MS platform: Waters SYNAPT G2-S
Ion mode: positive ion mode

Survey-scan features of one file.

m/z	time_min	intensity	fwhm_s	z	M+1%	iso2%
779.2793	11.55	2.9e3	29	-	-	-
758.8729	11.55	2.7e3	37	-	-	-
635.3964	11.55	2.6e3	42	-	-	-
686.4339	11.55	2.5e3	100	2	129	-
724.1149	11.55	2.4e3	37	-	-	-
729.6481	11.55	2.4e3	41	-	-	-
731.2871	11.63	3.8e3	32	-	-	-
727.4710	11.63	3.8e3	29	-	-	-
701.9310	11.63	3.3e3	16	-	-	-
713.2849	11.63	3.2e3	29	-	-	-
699.5994	11.63	3.1e3	45	-	-	-
755.2790	11.63	2.8e3	29	-	-	-
698.7750	11.63	2.8e3	46	-	-	-
716.6056	11.63	2.8e3	32	-	-	-
723.2883	11.63	2.5e3	32	2	93	-
750.0664	11.63	2.4e3	25	-	-	-
747.6337	11.63	2.3e3	34	-	-	-
684.7534	11.63	2.1e3	29	-	-	-
715.6230	11.63	2.1e3	34	-	-	-
743.2952	11.63	2.0e3	46	-	-	-
728.6636	11.63	1.7e3	29	-	-	-
748.4712	11.69	3.9e3	34	-	-	-
688.4391	11.69	3.9e3	41	-	-	-
747.4727	11.69	3.2e3	46	-	-	-
712.4482	11.69	2.9e3	58	-	-	-
687.2569	11.69	2.8e3	44	-	-	-
785.4951	11.69	2.7e3	66	-	-	-
766.4958	11.69	2.5e3	54	-	-	-
771.4831	11.69	2.4e3	24	-	-	-
667.5759	11.69	2.4e3	17	-	-	-
795.7096	11.69	1.7e3	25	-	-	-
740.7930	11.69	1.7e3	34	-	-	-
735.4710	11.75	3.7e3	37	-	-	-
716.4413	11.75	3.5e3	37	-	-	-
805.5203	11.75	2.7e3	25	-	-	-
740.9558	11.75	2.5e3	37	-	-	-
721.2896	11.75	2.2e3	34	-	-	-
840.5242	11.75	2.2e3	37	-	-	-
684.5879	11.75	1.6e3	32	-	-	-
765.4807	11.83	3.2e3	37	-	-	-
